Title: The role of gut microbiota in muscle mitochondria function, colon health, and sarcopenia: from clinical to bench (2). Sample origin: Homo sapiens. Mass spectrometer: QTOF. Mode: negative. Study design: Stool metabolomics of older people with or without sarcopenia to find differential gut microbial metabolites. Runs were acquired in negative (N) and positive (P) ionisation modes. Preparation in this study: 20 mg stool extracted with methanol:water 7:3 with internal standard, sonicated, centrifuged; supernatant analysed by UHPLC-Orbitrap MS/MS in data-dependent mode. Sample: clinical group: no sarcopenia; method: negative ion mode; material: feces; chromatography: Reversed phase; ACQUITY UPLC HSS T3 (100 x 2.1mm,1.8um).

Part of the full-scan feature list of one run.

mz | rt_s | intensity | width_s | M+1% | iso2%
130.066 | 280 | 4.5e3 | 2 | 11 | -
199.098 | 280 | 2.7e3 | 3 | - | -
389.123 | 280 | 1.9e3 | 2 | 30 | -
297.097 | 281 | 2.4e3 | 3 | - | -
591.317 | 282 | 1.1e4 | 5 | 30 | -
629.309 | 282 | 6.2e3 | 6 | 31 | 32
549.343 | 282 | 4.0e3 | 5 | 32 | -
654.312 | 282 | 2.0e3 | 5 | 38 | -
593.335 | 283 | 4.3e5 | 5 | 34 | 4
656.330 | 283 | 1.1e5 | 4 | 26 | 4
691.300 | 283 | 9.8e3 | 6 | 30 | 10
283.118 | 283 | 3.9e3 | 5 | 16 | -
243.124 | 284 | 1.1e4 | 3 | 11 | -
629.073 | 286 | 4.3e3 | 3 | 24 | 73
686.339 | 286 | 3.6e3 | 3 | 32 | -
572.306 | 286 | 1.7e3 | 3 | 29 | -
623.344 | 286 | 1.7e4 | 4 | 32 | 5
217.003 | 286 | 2.1e3 | 20 | - | -
319.166 | 288 | 5.3e4 | 3 | 13 | -
382.162 | 288 | 1.5e4 | 3 | 15 | -
61.989 | 288 | 7.1e3 | 19 | - | -
913.505 | 288 | 2.8e3 | 3 | 51 | 30
384.176 | 288 | 2.2e3 | 4 | - | -
355.143 | 288 | 2.1e3 | 3 | 16 | -
259.181 | 289 | 3.0e3 | 4 | 18 | -
317.196 | 290 | 7.0e3 | 3 | 17 | -
470.228 | 291 | 2.4e3 | 3 | 27 | -
376.103 | 293 | 3.2e4 | 4 | 13 | 2
313.108 | 293 | 1.4e4 | 3 | 16 | 3
349.084 | 293 | 5.2e3 | 4 | 17 | 33
195.811 | 294 | 3.4e3 | 9 | - | -
199.805 | 294 | 1.9e3 | 10 | - | -
197.808 | 294 | 4.0e3 | 9 | - | -
257.819 | 294 | 1.9e3 | 9 | - | -
219.845 | 295 | 2.4e3 | 9 | - | -
255.822 | 295 | 1.8e3 | 8 | - | -
297.134 | 295 | 4.5e3 | 3 | 16 | -
502.254 | 296 | 1.8e3 | 3 | - | -
640.105 | 297 | 2.5e3 | 2 | 26 | 92
479.265 | 297 | 1.7e5 | 3 | 19 | -
542.260 | 297 | 1.2e5 | 3 | 19 | -
959.536 | 297 | 3.5e4 | 2 | 42 | -
515.241 | 297 | 2.8e4 | 3 | 19 | -
577.231 | 297 | 8.0e3 | 3 | 23 | -
465.285 | 297 | 4.8e3 | 3 | 25 | -
1073.603 | 297 | 4.6e3 | 3 | 60 | -
472.244 | 297 | 2.1e3 | 3 | 28 | -
593.256 | 297 | 1.9e3 | 2 | 33 | -
501.257 | 297 | 1.9e3 | 2 | - | -
528.280 | 298 | 6.7e3 | 3 | 26 | 5
945.554 | 298 | 2.2e3 | 2 | 51 | -
961.551 | 298 | 5.5e4 | 2 | 43 | -
947.569 | 298 | 1.8e3 | 3 | 52 | -
385.168 | 299 | 1.1e4 | 3 | 16 | 6
1075.618 | 299 | 3.8e3 | 3 | 56 | 18
867.454 | 299 | 3.3e3 | 2 | 39 | 15
481.281 | 299 | 2.8e5 | 3 | 21 | 2
544.276 | 299 | 1.9e5 | 3 | 21 | 3
963.568 | 299 | 1.5e5 | 3 | 48 | 10
517.257 | 299 | 7.2e4 | 3 | 18 | 22
579.247 | 299 | 1.9e4 | 3 | 22 | 7
538.228 | 300 | 2.6e4 | 3 | 22 | 5
511.209 | 300 | 8.2e3 | 3 | 21 | 29
226.027 | 301 | 2.2e3 | 3 | - | -
227.035 | 301 | 4.4e4 | 3 | 8 | 1
387.876 | 301 | 3.7e3 | 3 | - | -
530.296 | 301 | 3.5e3 | 2 | 27 | -
389.873 | 301 | 3.5e3 | 3 | 14 | 29
503.275 | 301 | 1.9e3 | 2 | 31 | 30
201.113 | 302 | 1.8e4 | 3 | 8 | -
467.301 | 302 | 6.9e3 | 2 | 23 | -
160.842 | 302 | 2.9e3 | 4 | - | -
195.811 | 302 | 2.8e3 | 3 | - | -
162.839 | 302 | 2.7e3 | 3 | - | -
479.266 | 304 | 5.5e5 | 4 | 25 | 3
542.261 | 304 | 3.7e5 | 4 | 25 | 3
959.538 | 304 | 3.5e5 | 2 | 58 | 15
577.232 | 304 | 2.4e4 | 3 | 19 | 6
981.516 | 304 | 5.1e3 | 3 | 45 | 14
593.256 | 304 | 3.8e3 | 5 | 26 | -
515.241 | 304 | 9.6e4 | 4 | 18 | 24
579.189 | 304 | 3.4e3 | 3 | - | -
193.087 | 305 | 1.0e5 | 3 | 7 | 1
564.240 | 305 | 2.3e3 | 5 | - | -
387.180 | 305 | 1.8e3 | 3 | 19 | -
640.105 | 305 | 3.2e3 | 4 | 27 | 93
501.246 | 305 | 2.0e3 | 5 | 27 | -
477.248 | 307 | 2.2e3 | 3 | 28 | -
305.081 | 309 | 2.4e4 | 3 | 7 | 3
221.843 | 309 | 2.4e3 | 43 | - | -
528.280 | 310 | 1.3e4 | 3 | 22 | 3
465.285 | 310 | 1.1e4 | 3 | 22 | 4
501.261 | 310 | 3.0e3 | 3 | 26 | 30
115.077 | 311 | 9.8e3 | 3 | 6 | -
160.842 | 312 | 4.2e3 | 153 | - | -
213.092 | 312 | 2.0e3 | 3 | - | -
789.376 | 313 | 3.0e3 | 3 | 39 | -
762.357 | 313 | 2.0e3 | 3 | 38 | 32
726.381 | 313 | 1.8e3 | 3 | 39 | -
217.003 | 314 | 2.5e3 | 14 | - | -
341.196 | 316 | 1.9e3 | 4 | 20 | -
188.072 | 317 | 2.5e3 | 3 | - | -
179.071 | 318 | 3.5e3 | 3 | 9 | -
171.103 | 318 | 2.0e3 | 27 | - | -
115.077 | 319 | 9.9e4 | 2 | 4 | -
231.064 | 320 | 2.5e3 | 5 | 17 | -
149.061 | 321 | 9.1e5 | 3 | 7 | -
234.038 | 321 | 3.5e3 | 3 | - | -
397.096 | 321 | 1.8e3 | 3 | 25 | -
321.110 | 321 | 4.9e3 | 3 | 16 | -
173.118 | 322 | 5.7e3 | 22 | 11 | -
273.077 | 323 | 1.2e4 | 4 | 13 | -
589.234 | 323 | 2.1e3 | 3 | 35 | -
465.285 | 324 | 3.9e3 | 3 | 26 | -
343.212 | 325 | 6.2e3 | 3 | 15 | -
321.181 | 325 | 1.9e3 | 3 | 15 | -
595.264 | 326 | 2.6e3 | 3 | 29 | -
407.279 | 326 | 2.4e3 | 3 | 26 | -
255.822 | 326 | 3.0e3 | 43 | - | -
219.845 | 327 | 3.8e3 | 43 | - | -
257.819 | 328 | 3.1e3 | 43 | - | -
251.128 | 329 | 7.2e3 | 3 | 12 | -
379.212 | 329 | 2.3e3 | 3 | 22 | -
285.113 | 330 | 2.3e3 | 3 | - | -
387.201 | 331 | 2.6e3 | 4 | 21 | -
345.227 | 331 | 2.0e3 | 3 | 19 | -
305.187 | 331 | 1.6e4 | 3 | 15 | -
341.163 | 331 | 3.2e3 | 3 | - | -
537.178 | 332 | 1.8e3 | 3 | 32 | -
512.133 | 333 | 1.5e5 | 3 | 17 | 26
485.113 | 333 | 7.3e4 | 3 | 17 | 62
489.108 | 333 | 4.2e3 | 3 | 25 | -
547.103 | 333 | 4.1e3 | 3 | 26 | 39
609.977 | 333 | 3.7e3 | 3 | 24 | -
563.128 | 333 | 3.6e3 | 3 | 26 | 29
899.279 | 333 | 3.5e3 | 2 | 39 | 67
449.136 | 333 | 3.4e3 | 3 | 23 | 29
509.158 | 334 | 7.2e4 | 3 | 17 | 25
195.811 | 334 | 6.7e3 | 153 | - | -
611.974 | 334 | 5.6e3 | 3 | 20 | 40
199.805 | 334 | 3.9e3 | 153 | - | -
197.808 | 334 | 7.8e3 | 153 | - | -
162.839 | 334 | 3.7e3 | 149 | - | -
319.191 | 336 | 2.9e4 | 3 | 16 | 2
355.168 | 336 | 3.5e3 | 2 | 17 | 33
215.129 | 337 | 7.1e3 | 3 | 10 | -
345.228 | 339 | 1.1e4 | 3 | 15 | -
271.061 | 340 | 7.8e3 | 3 | 16 | -
403.269 | 340 | 2.4e3 | 6 | 23 | -
397.213 | 342 | 2.2e3 | 3 | 25 | -
241.087 | 344 | 7.2e3 | 3 | 16 | -
204.100 | 345 | 2.4e4 | 3 | 10 | -
227.129 | 346 | 1.1e4 | 4 | 10 | -
242.176 | 348 | 3.9e3 | 3 | 14 | -
297.113 | 351 | 1.4e5 | 3 | 13 | 1
360.109 | 351 | 1.0e5 | 4 | 13 | 2
411.105 | 351 | 7.8e3 | 4 | 19 | -
457.953 | 351 | 5.5e3 | 3 | 21 | 85
595.232 | 351 | 2.0e3 | 2 | 37 | -
421.977 | 351 | 1.8e3 | 4 | 24 | 62
333.090 | 351 | 6.3e4 | 3 | 12 | 22
407.279 | 351 | 8.3e3 | 3 | 22 | -
443.256 | 351 | 2.2e3 | 3 | 25 | 29
599.190 | 351 | 1.8e3 | 2 | 34 | -
301.072 | 352 | 7.5e4 | 3 | 10 | 1
61.989 | 352 | 1.2e4 | 5 | - | -
589.234 | 352 | 3.2e3 | 3 | 33 | -
461.912 | 352 | 2.2e3 | 4 | 19 | 85
219.845 | 356 | 3.9e3 | 24 | - | -
255.821 | 356 | 2.7e3 | 25 | - | -
257.819 | 357 | 2.8e3 | 25 | - | -
301.202 | 359 | 6.0e4 | 3 | 11 | 1
426.066 | 359 | 3.0e3 | 3 | 17 | 58
364.197 | 359 | 1.9e3 | 3 | 23 | -
323.183 | 359 | 1.8e3 | 4 | 21 | -
257.082 | 361 | 2.6e4 | 3 | 11 | -
151.040 | 361 | 4.4e3 | 3 | - | -
463.269 | 361 | 2.6e3 | 3 | 30 | -
229.145 | 363 | 1.3e5 | 3 | 7 | 1
211.134 | 363 | 4.1e3 | 3 | 14 | -
354.009 | 363 | 1.8e3 | 3 | - | -
251.126 | 363 | 2.6e3 | 3 | - | -
407.279 | 364 | 1.8e3 | 3 | 27 | -
187.134 | 365 | 5.4e3 | 32 | 13 | -
257.082 | 367 | 3.5e3 | 3 | 14 | -
287.223 | 368 | 2.3e3 | 3 | 20 | -
161.036 | 370 | 9.9e3 | 4 | 8 | -
221.843 | 371 | 2.0e3 | 25 | - | -
129.092 | 373 | 1.9e4 | 3 | 6 | -
459.238 | 374 | 3.4e3 | 3 | 26 | -
522.233 | 375 | 2.5e3 | 3 | 35 | -
299.186 | 376 | 1.2e4 | 3 | 15 | -
573.241 | 378 | 2.2e5 | 3 | 28 | 4
636.235 | 378 | 2.7e4 | 3 | 28 | 5
589.233 | 378 | 2.3e3 | 4 | 36 | -
671.206 | 378 | 2.3e3 | 3 | 35 | -
573.239 | 389 | 7.7e3 | 3 | 32 | 7
501.321 | 393 | 3.5e3 | 3 | 31 | -
449.290 | 399 | 1.8e3 | 5 | 24 | -
589.234 | 400 | 9.6e3 | 3 | 29 | -
652.229 | 400 | 3.6e3 | 3 | 35 | -
497.347 | 401 | 4.0e3 | 3 | 32 | -
473.302 | 401 | 2.4e3 | 3 | 27 | 30
239.060 | 401 | 1.8e3 | 3 | - | -
201.149 | 405 | 5.7e3 | 34 | 13 | -
454.203 | 405 | 5.5e3 | 3 | 25 | -
652.229 | 405 | 3.8e3 | 3 | 34 | -
589.234 | 405 | 1.7e4 | 3 | 29 | 5
571.223 | 405 | 2.5e3 | 3 | 33 | -
634.219 | 405 | 2.2e3 | 3 | 34 | -
618.224 | 407 | 9.9e3 | 3 | 29 | 7
217.003 | 408 | 3.1e3 | 135 | - | -
209.949 | 412 | 2.1e3 | 19 | - | -
389.269 | 420 | 7.2e3 | 3 | 20 | -
285.077 | 420 | 6.8e3 | 3 | 14 | -
143.108 | 420 | 2.5e3 | 3 | - | -
257.175 | 422 | 7.1e3 | 3 | 14 | -
391.284 | 424 | 3.7e3 | 3 | 24 | -
451.305 | 425 | 1.8e3 | 3 | 32 | -
595.349 | 428 | 9.6e4 | 3 | 25 | 4
658.345 | 428 | 7.8e4 | 3 | 27 | 4
631.325 | 428 | 2.0e4 | 3 | 26 | 30
593.333 | 428 | 1.4e4 | 4 | 26 | -
656.328 | 428 | 3.5e3 | 4 | 33 | -
695.273 | 428 | 2.2e3 | 3 | 55 | 19
617.330 | 428 | 1.8e3 | 4 | 37 | -
856.454 | 428 | 1.8e3 | 4 | 41 | -
448.306 | 429 | 3.6e3 | 3 | 28 | -
267.124 | 432 | 1.0e4 | 3 | 11 | -
391.284 | 433 | 1.9e4 | 3 | 18 | 3
427.260 | 433 | 4.7e3 | 3 | 20 | 28
389.269 | 433 | 6.9e4 | 3 | 16 | -
779.544 | 433 | 7.4e3 | 2 | 44 | -
425.246 | 434 | 2.2e3 | 3 | 27 | -
427.215 | 436 | 6.3e3 | 4 | 24 | 7
215.165 | 438 | 7.0e3 | 14 | 11 | -
359.189 | 438 | 4.1e3 | 6 | 21 | -
209.949 | 439 | 1.9e3 | 8 | - | -
219.978 | 439 | 2.2e3 | 124 | - | -
576.214 | 442 | 5.7e3 | 3 | 31 | -
513.218 | 442 | 4.8e3 | 3 | 33 | -
589.234 | 443 | 3.5e4 | 3 | 26 | -
454.202 | 443 | 6.9e3 | 3 | - | -
652.229 | 443 | 2.5e3 | 3 | 31 | -
573.240 | 445 | 1.7e5 | 3 | 27 | 3
673.164 | 445 | 2.5e3 | 3 | 49 | 14
545.207 | 446 | 2.2e3 | 3 | 28 | -
391.285 | 447 | 1.0e5 | 4 | 17 | -
427.261 | 447 | 2.8e4 | 3 | 16 | 22
783.576 | 447 | 2.3e4 | 3 | 42 | 8
454.280 | 447 | 5.1e3 | 3 | 24 | -
476.261 | 447 | 1.9e3 | 4 | - | -
589.235 | 448 | 9.5e4 | 3 | 25 | 4
454.203 | 448 | 1.6e4 | 3 | 23 | 4
652.229 | 448 | 2.2e3 | 3 | 36 | -
689.157 | 448 | 1.8e3 | 3 | 54 | -
500.127 | 450 | 3.3e3 | 3 | 28 | 30
527.145 | 450 | 2.2e3 | 3 | 30 | -
391.285 | 453 | 1.4e5 | 3 | 17 | 2
427.262 | 453 | 5.3e4 | 3 | 17 | 23
783.577 | 453 | 4.8e4 | 2 | 42 | 8
476.262 | 453 | 2.9e3 | 3 | 23 | -
552.125 | 453 | 2.1e3 | 3 | 30 | 96
61.989 | 454 | 1.0e4 | 5 | - | -
437.240 | 455 | 8.4e3 | 3 | 19 | -
374.244 | 455 | 2.1e3 | 3 | 19 | -
410.220 | 455 | 2.0e3 | 3 | 24 | 36
493.140 | 455 | 1.8e3 | 4 | 27 | -
395.279 | 456 | 2.7e3 | 3 | 25 | -
425.246 | 459 | 1.2e4 | 4 | 21 | -
424.246 | 459 | 7.5e3 | 3 | - | -
115.921 | 459 | 2.1e3 | 4 | - | -
779.546 | 459 | 1.6e5 | 3 | 43 | 10
389.270 | 459 | 1.4e5 | 4 | 17 | -
557.245 | 459 | 7.2e4 | 2 | 24 | 3
489.194 | 459 | 1.7e4 | 2 | 30 | 7
573.239 | 459 | 7.8e3 | 3 | 31 | 6
620.240 | 459 | 7.0e3 | 2 | 31 | 7
636.234 | 459 | 5.9e3 | 3 | 31 | 8
657.169 | 459 | 4.7e3 | 2 | 45 | 12
454.203 | 459 | 4.2e3 | 3 | 23 | -
801.525 | 459 | 3.2e3 | 3 | 46 | 13
673.163 | 459 | 1.8e3 | 3 | 44 | -
449.290 | 460 | 6.6e3 | 5 | 27 | -
474.246 | 460 | 2.9e3 | 4 | 27 | -
157.123 | 462 | 3.1e3 | 3 | - | -
571.223 | 463 | 7.4e3 | 3 | 31 | -
634.218 | 463 | 3.7e3 | 3 | 35 | -
473.217 | 464 | 8.2e3 | 3 | 23 | 4
449.172 | 464 | 3.1e3 | 3 | 23 | 28
436.336 | 465 | 2.0e3 | 3 | - | -
605.228 | 467 | 2.1e3 | 3 | 36 | -
387.254 | 468 | 6.0e4 | 3 | 16 | -
775.513 | 468 | 6.0e3 | 2 | 42 | 20
423.229 | 468 | 4.8e3 | 3 | 25 | 31
447.310 | 468 | 2.3e3 | 6 | 28 | -
634.218 | 469 | 2.1e3 | 3 | - | -
79.958 | 469 | 2.3e3 | 151 | - | -
313.238 | 470 | 5.9e3 | 3 | 17 | -
389.269 | 472 | 9.4e3 | 3 | 20 | -
171.139 | 472 | 2.2e3 | 22 | - | -
425.245 | 472 | 1.9e3 | 4 | 25 | 39
634.218 | 473 | 2.0e3 | 3 | - | -
219.977 | 474 | 2.2e3 | 28 | - | -
229.181 | 475 | 4.3e3 | 25 | 13 | -
618.224 | 475 | 1.3e4 | 3 | 28 | 5
605.229 | 476 | 2.9e3 | 3 | 44 | -
438.262 | 480 | 2.1e4 | 6 | 15 | 3
446.140 | 480 | 1.6e4 | 3 | 23 | 3
500.127 | 480 | 1.2e4 | 3 | 22 | 28
527.146 | 480 | 7.6e3 | 3 | 25 | 5
218.082 | 480 | 4.2e3 | 3 | 11 | -
578.143 | 480 | 3.2e3 | 3 | 27 | -
450.261 | 481 | 3.2e3 | 3 | 24 | -
209.949 | 485 | 2.0e3 | 7 | 19 | 23
243.899 | 487 | 2.2e3 | 26 | - | -
537.324 | 487 | 2.3e3 | 7 | 27 | -
315.253 | 489 | 2.6e3 | 3 | 20 | -
438.262 | 489 | 1.3e5 | 4 | 14 | 2
877.530 | 489 | 9.7e3 | 3 | 33 | 9
538.186 | 489 | 4.3e3 | 4 | 26 | 6
241.217 | 489 | 2.8e3 | 4 | 21 | -
529.213 | 491 | 1.3e4 | 3 | 27 | 4
592.208 | 491 | 8.9e3 | 3 | 27 | 6
394.181 | 491 | 4.8e3 | 3 | 22 | -
602.228 | 491 | 2.5e3 | 3 | 46 | -
485.326 | 492 | 2.4e4 | 3 | 26 | 4
548.321 | 492 | 4.0e3 | 3 | 25 | -
541.161 | 493 | 3.0e4 | 3 | 19 | 3
514.143 | 494 | 6.5e3 | 3 | 26 | 29
592.158 | 494 | 3.1e3 | 3 | 31 | -
446.140 | 494 | 2.9e3 | 3 | 40 | -
243.196 | 494 | 2.3e3 | 16 | 20 | -
476.264 | 496 | 3.2e3 | 5 | 27 | -
61.989 | 497 | 1.8e4 | 7 | - | -
805.557 | 497 | 7.9e3 | 3 | 42 | 10
783.578 | 498 | 4.2e5 | 3 | 54 | 11
391.285 | 498 | 1.6e5 | 5 | 18 | 2
427.262 | 498 | 1.1e5 | 5 | 17 | 23
454.280 | 498 | 3.0e4 | 4 | 19 | 4
491.210 | 498 | 1.0e5 | 3 | 26 | 5
434.267 | 499 | 2.4e4 | 3 | 16 | -
781.560 | 500 | 2.3e4 | 2 | 41 | -
161.914 | 500 | 1.9e3 | 8 | - | -
489.194 | 500 | 8.9e3 | 2 | 36 | -
115.921 | 500 | 3.3e3 | 8 | - | -
425.245 | 501 | 1.7e4 | 3 | 19 | -
452.264 | 501 | 1.0e4 | 3 | 20 | -
779.543 | 501 | 2.7e3 | 2 | 45 | -
436.337 | 501 | 1.5e5 | 4 | 39 | 6
499.332 | 501 | 5.7e4 | 3 | 38 | 7
536.261 | 501 | 3.5e4 | 3 | 46 | 11
389.269 | 501 | 2.5e4 | 3 | 17 | -
873.679 | 501 | 1.8e4 | 3 | 84 | 32
472.312 | 501 | 2.4e3 | 4 | - | -
550.328 | 502 | 1.9e3 | 3 | - | -
197.808 | 504 | 3.6e3 | 56 | - | -
485.324 | 504 | 3.2e3 | 3 | 28 | -
195.811 | 504 | 3.2e3 | 63 | - | -
557.440 | 504 | 3.1e3 | 3 | 33 | -
199.804 | 504 | 2.1e3 | 56 | - | -
551.303 | 505 | 1.5e4 | 6 | 26 | 7
487.341 | 506 | 2.3e3 | 3 | 40 | -
185.154 | 507 | 1.9e3 | 17 | - | -
422.267 | 509 | 2.5e4 | 4 | 18 | 3
576.214 | 509 | 1.8e4 | 3 | 22 | 4
513.218 | 509 | 7.5e3 | 3 | 30 | 6
613.143 | 509 | 2.5e3 | 3 | 44 | -
449.326 | 510 | 2.7e3 | 3 | 26 | -
243.196 | 511 | 2.2e3 | 19 | 19 | -
452.277 | 514 | 4.3e3 | 3 | - | -
576.213 | 515 | 3.1e3 | 3 | - | -
394.181 | 515 | 2.0e3 | 3 | 26 | -
217.003 | 517 | 1.8e3 | 44 | - | -
514.337 | 519 | 3.3e3 | 3 | 29 | -
484.132 | 520 | 1.1e4 | 3 | 24 | 29
386.155 | 520 | 3.8e3 | 3 | 27 | -
360.103 | 520 | 2.5e3 | 3 | 23 | -
511.150 | 521 | 5.8e3 | 3 | 24 | -
562.148 | 521 | 2.1e3 | 3 | 29 | -
452.278 | 521 | 5.8e4 | 3 | 14 | 2
552.201 | 521 | 3.1e3 | 4 | 33 | -
905.561 | 521 | 2.8e3 | 3 | 41 | 15
255.232 | 521 | 1.8e3 | 4 | - | -
509.135 | 522 | 8.8e3 | 3 | 22 | -
61.989 | 522 | 8.5e3 | 5 | - | -
446.139 | 522 | 6.3e3 | 3 | 24 | -
560.132 | 522 | 3.0e3 | 3 | 27 | -
218.082 | 522 | 2.3e3 | 3 | - | -
560.218 | 524 | 1.5e4 | 3 | 25 | 4
497.223 | 524 | 6.3e3 | 3 | 30 | -
597.147 | 524 | 2.2e3 | 3 | 43 | -
533.199 | 524 | 2.0e3 | 3 | 36 | 37
448.282 | 526 | 4.0e3 | 4 | 26 | -
257.212 | 528 | 2.1e3 | 7 | 19 | -
243.899 | 531 | 1.9e3 | 38 | - | -
477.145 | 532 | 1.8e3 | 3 | 29 | -
118.920 | 533 | 2.7e3 | 113 | - | -
525.166 | 533 | 8.1e3 | 3 | 27 | 6
498.147 | 533 | 2.2e3 | 3 | 32 | 34
